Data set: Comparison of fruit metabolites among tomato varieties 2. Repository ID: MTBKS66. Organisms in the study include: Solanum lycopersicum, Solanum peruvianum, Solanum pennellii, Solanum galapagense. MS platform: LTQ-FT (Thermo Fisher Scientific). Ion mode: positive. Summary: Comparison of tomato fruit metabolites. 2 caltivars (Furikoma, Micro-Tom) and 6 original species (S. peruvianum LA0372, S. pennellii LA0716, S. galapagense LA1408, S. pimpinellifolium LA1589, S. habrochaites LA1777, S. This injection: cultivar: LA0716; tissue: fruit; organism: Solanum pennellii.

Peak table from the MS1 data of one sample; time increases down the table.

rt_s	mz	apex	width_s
3024	1111.559	1.4e4	17
3026	520.352	1.4e5	13
3026	1036.694	1.2e5	15
3026	1111.615	1.2e5	13
3026	773.462	6.0e4	15
3026	332.680	4.2e4	13
3026	1034.117	3.1e4	11
3026	878.364	3.0e4	13
3026	285.134	2.0e4	13
3026	1027.586	1.8e4	22
3026	573.380	1.6e4	9
3028	1043.605	1.7e5	11
3028	1101.715	4.3e4	11
3028	416.275	2.3e4	13
3028	1062.089	2.1e4	13
3028	587.396	2.0e4	17
3028	737.504	1.9e4	9
3031	1005.607	1.2e5	15
3031	485.305	5.0e4	17
3031	1022.698	3.2e4	21
3031	542.811	2.1e4	13
3033	1064.682	3.1e4	13
3033	1008.646	2.7e4	15
3033	880.356	2.6e4	17
3033	415.264	1.4e4	6
3033	708.389	1.1e4	11
3035	236.185	8.8e4	19
3037	1041.640	2.3e4	8
3037	517.340	2.0e4	12
3037	567.317	1.9e4	14
3037	576.376	1.9e4	12
3037	1057.621	1.8e4	8
3039	562.361	8.1e4	14
3039	457.282	8.0e4	14
3039	1153.616	2.3e4	12
3039	387.239	1.9e4	12
3041	1125.619	6.5e4	28
3041	583.290	2.4e4	10
3041	740.527	1.6e4	56
3041	562.350	1.3e4	12
3043	309.999	2.3e4	43
3043	266.233	1.7e4	39
3043	419.317	1.3e4	16
3045	541.282	2.0e4	37
3047	308.001	2.5e4	14
3047	744.557	1.8e4	135
3051	1050.700	1.3e5	16
3051	1071.628	5.5e4	14
3051	1055.656	3.2e4	16
3051	609.293	3.1e4	16
3051	1064.714	2.7e4	14
3051	339.686	2.4e4	26
3053	751.512	1.4e4	12
3053	894.370	1.2e4	18
3053	540.604	1.2e4	14
3055	377.042	9.4e4	107
3055	382.030	1.7e4	44
3055	810.398	1.7e4	37
3055	673.483	1.4e4	43
3059	381.037	2.8e4	54
3060	527.322	1.3e4	9
3060	470.358	1.2e4	33
3062	540.614	6.8e4	50
3062	811.422	5.6e4	45
3064	308.001	2.4e4	13
3064	576.376	1.7e4	13
3066	562.360	6.3e4	15
3066	457.281	5.3e4	17
3066	583.289	2.2e4	15
3068	235.183	5.7e4	7
3068	1153.612	2.8e4	13
3068	309.998	2.3e4	17
3068	768.557	1.4e4	48
3068	810.900	1.2e4	45
3068	387.238	1.1e4	11
3070	810.921	1.1e5	49
3070	609.293	3.0e4	27
3072	541.283	1.7e4	23
3074	377.043	7.5e4	12
3074	309.998	2.5e4	19
3078	379.040	8.3e4	12
3078	714.510	7.0e4	82
3078	308.001	2.6e4	19
3078	1069.588	1.7e4	38
3080	1119.737	2.2e4	205
3082	340.188	1.7e4	28
3084	713.061	2.0e4	46
3086	1125.576	1.4e4	40
3086	539.321	1.2e4	21
3086	415.264	1.1e4	20
3089	1101.704	4.5e4	127
3089	1050.729	3.5e4	22
3089	794.481	2.8e4	13
3089	555.295	2.6e4	19
3089	309.999	2.5e4	17
3089	381.036	2.1e4	15
3089	382.030	1.4e4	36
3091	1125.619	1.4e5	30
3091	1055.658	1.3e5	19
3091	236.184	1.1e5	35
3091	1050.662	9.3e4	15
3091	415.270	9.2e4	17
3091	1064.717	8.9e4	17
3091	534.366	8.8e4	17
3091	892.374	6.0e4	21
3091	751.513	6.0e4	15
3091	499.320	5.9e4	13
3091	339.687	5.0e4	30
3091	1034.680	3.1e4	22
3091	1078.729	3.0e4	19
3091	1052.644	2.3e4	20
3091	534.356	2.2e4	17
3091	997.653	2.1e4	17
3091	1230.850	2.0e4	20
3091	1055.618	2.0e4	13
3091	249.206	1.6e4	126
3091	548.381	1.3e4	24
3093	499.335	2.7e4	22
3093	1033.682	2.6e4	19
3093	660.427	2.4e4	34
3093	601.408	2.3e4	19
3093	712.727	2.2e4	36
3093	1050.751	1.8e4	19
3093	716.569	1.2e4	19
3095	772.589	2.4e4	65
3100	1118.735	3.2e4	315
3102	1033.673	3.1e4	10
3104	562.360	4.8e4	14
3104	457.282	2.1e4	62
3104	583.289	1.4e4	12
3104	567.316	1.2e4	10
3106	1083.650	1.2e4	16
3108	309.998	2.5e4	10
3119	527.324	4.8e4	12
3119	609.293	4.0e4	34
3119	308.001	3.1e4	62
3119	1153.615	2.8e4	18
3119	1124.645	1.7e4	24
3121	381.037	3.1e4	45
3121	610.275	3.0e4	10
3121	607.267	2.0e4	30
3121	379.035	1.9e4	40
3121	539.322	1.6e4	34
3121	660.473	1.3e4	16
3123	377.042	1.1e5	32
3123	309.999	2.4e4	20
3123	382.030	1.8e4	28
3125	555.295	3.0e4	35
3128	1069.588	1.7e4	24
3128	609.312	1.1e4	33
3130	576.377	4.6e4	21
3130	469.356	4.1e4	51
3130	1069.087	3.1e4	27
3130	266.233	1.7e4	38
3130	730.543	1.3e4	73
3130	1167.634	1.2e4	8
3132	380.034	1.6e5	6
3136	309.999	2.7e4	44
3136	1099.625	2.6e4	10
3136	1071.592	1.7e4	31
3138	1078.697	7.0e4	15
3138	1083.654	3.6e4	19
3138	1092.713	3.1e4	25
3138	1068.587	2.8e4	37
3138	794.482	2.0e4	13
3138	1055.618	1.6e4	19
3138	1033.603	1.2e4	9
3140	1125.621	1.6e5	35
3140	415.271	5.2e4	11
3140	339.687	3.5e4	15
3140	1033.636	3.5e4	15
3140	548.383	1.2e4	17
3140	601.409	1.1e4	9
3142	1071.633	1.3e5	17
3142	534.367	8.8e4	35
3142	1064.720	7.2e4	17
3142	892.377	3.5e4	15
3142	751.514	2.7e4	15
3142	1078.733	1.9e4	11
3144	1050.630	1.6e4	17
3144	463.801	1.3e4	9
3144	701.956	1.2e4	11
3146	608.929	1.2e4	11
3151	581.333	2.4e4	19
3151	471.297	2.3e4	20
3151	616.445	1.6e4	10
3151	527.324	1.3e4	10
3151	1097.667	1.3e4	32
3151	960.668	1.2e4	39
3153	576.376	5.4e4	30
3153	1495.760	1.2e4	31
3155	600.421	3.5e4	18
3156	597.306	2.4e4	15
3156	382.030	1.7e4	53
3156	377.038	1.5e4	25
3158	617.423	2.3e4	22
3158	266.233	1.2e4	62
3164	1153.615	1.5e4	14
3167	572.419	1.7e4	18
3167	962.611	1.4e4	7
3169	599.412	4.1e4	31
3169	811.923	1.8e4	71
3169	590.393	1.8e4	27
3169	541.283	1.6e4	27
3171	1167.630	2.5e4	29
3176	380.035	1.4e5	11
3176	610.291	1.4e5	11
3180	1123.685	1.8e5	207
3180	1124.647	2.8e4	14
3180	1099.659	2.1e4	11
3183	1078.732	2.5e4	11
3183	548.382	2.3e4	14
3183	513.344	1.8e4	14
3185	297.291	1.4e4	7
3185	1126.695	1.3e4	29
3185	259.667	1.2e4	7
3187	236.184	8.8e4	29
3192	528.391	1.3e4	15
3198	382.030	1.4e4	20
3205	794.563	1.5e4	22
3205	815.511	1.2e4	34
3207	794.582	1.0e5	34
3207	799.537	1.6e4	28
3207	1385.837	1.2e4	28
3212	615.500	7.5e4	30
3212	408.254	1.9e4	24
3212	808.598	1.2e4	34
3214	777.555	4.4e4	30
3218	513.344	1.4e4	24
3220	1132.744	1.3e4	67
3228	617.516	4.3e4	36
3228	282.280	3.9e4	15
3228	798.604	1.1e4	30
3231	381.036	2.0e4	15
3231	409.261	1.2e4	34
3233	796.598	8.9e4	34
3233	1125.691	4.2e4	191
3233	1123.643	3.6e4	74
3233	309.998	2.5e4	36
3233	618.519	1.8e4	34
3233	1387.849	1.5e4	41
3233	875.565	1.3e4	38
3233	1200.201	1.1e4	21
3235	779.571	3.6e4	30
3235	796.579	1.4e4	32
3237	541.282	1.6e4	37
3239	797.601	4.0e4	36
3239	810.613	1.3e4	28
3241	801.551	1.6e4	19
3241	817.526	1.3e4	34
3246	1123.719	1.3e4	97
3250	632.475	1.4e4	17
3252	607.267	1.9e4	119
3257	309.998	2.3e4	22
3259	610.296	1.3e4	48
3265	1253.537	1.4e4	50
3270	1140.663	5.5e4	207
3272	309.998	2.4e4	23
3272	1116.675	1.3e4	14
3274	380.034	1.3e5	9
3277	470.358	1.3e4	34
3279	236.184	8.7e4	25
3279	1139.660	7.9e4	210
3281	266.233	1.2e4	38
3288	380.034	1.3e5	9
3290	806.545	2.4e4	16
3290	789.520	1.2e4	16
3295	604.408	1.2e4	14
3297	236.184	1.1e5	17
3297	590.392	1.7e4	12
3297	1181.644	1.6e4	14
3302	415.199	4.1e4	16
3302	415.451	2.4e4	11
3302	359.741	1.4e4	19
3302	359.748	1.2e4	19
3304	376.035	1.6e5	19
3304	379.039	1.4e5	10
3304	541.283	8.4e4	13
3304	380.028	5.1e4	8
3304	540.604	3.8e4	16
3304	539.614	1.5e4	10
3304	609.241	1.5e4	28
3304	553.934	1.5e4	21
3304	540.957	1.5e4	13
3305	415.449	3.5e4	13
3305	309.004	3.1e4	5
3305	1080.558	1.8e4	14
3305	545.946	1.7e4	8
3305	1080.894	1.5e4	16
3305	1115.561	1.5e4	23
3307	311.995	8.5e4	6
3310	1101.661	1.5e4	39
3312	311.002	6.8e4	11
3313	265.954	3.0e4	8
3313	1115.060	2.5e4	20
3315	236.184	6.3e4	9
3316	312.998	2.1e4	14
3321	267.951	4.4e4	8
3321	236.184	4.2e4	9
3321	1217.564	3.0e4	29
3322	307.999	8.7e4	20
3322	611.278	1.6e4	18
3325	1218.567	2.0e4	52
3325	811.438	1.3e4	31
3327	810.381	5.1e4	31
3327	269.948	1.7e4	15
3327	609.240	1.1e4	8
3328	265.954	6.6e4	17
3341	540.614	1.1e5	6
3341	265.954	1.1e5	23
3341	610.274	1.0e5	9
3341	818.417	9.3e4	9
3341	553.264	7.5e4	9
3341	236.184	5.5e4	17
3341	570.327	4.6e4	8
3341	829.895	3.8e4	14
3341	269.948	3.5e4	12
3341	1217.570	3.1e4	12
3341	380.034	2.5e4	23
3341	540.604	2.4e4	5
3341	1118.729	2.1e4	25
3341	1115.062	1.9e4	8
3341	610.304	1.9e4	9
3341	376.034	1.9e4	8
3341	1361.269	1.8e4	14
3341	810.952	1.8e4	8
3341	625.279	1.8e4	8
3341	534.939	1.7e4	15
3341	834.413	1.7e4	11
3341	377.042	1.7e4	9
3341	553.253	1.6e4	8
3341	1125.692	1.4e4	8
3341	641.272	1.4e4	19
3341	558.923	1.4e4	11
3341	558.931	1.2e4	8
3341	1115.557	1.2e4	20
3351	376.039	4.9e4	9
3362	265.954	1.1e5	12
3362	267.951	8.8e4	11
3362	553.267	7.2e4	6
3362	415.200	2.8e4	6
3362	269.948	2.4e4	14
3362	834.416	2.4e4	9
3362	610.264	1.9e4	8
3362	415.450	1.9e4	14
3362	811.386	1.7e4	12
3362	625.282	1.4e4	9
3367	1115.067	1.5e4	31
3373	378.036	5.6e4	31
3373	267.951	5.4e4	9
3373	810.938	2.6e4	19
3378	311.996	1.2e5	9
3390	312.999	1.6e4	9
3392	811.438	1.4e4	9
3400	1119.738	1.2e4	8
3404	235.182	1.8e5	6
3404	311.997	1.2e5	6
3410	265.955	5.6e4	9
3413	267.951	8.2e4	16
3413	540.949	5.9e4	8
3413	415.200	2.1e4	9
3413	1495.763	1.4e4	12
3413	1115.568	1.3e4	31
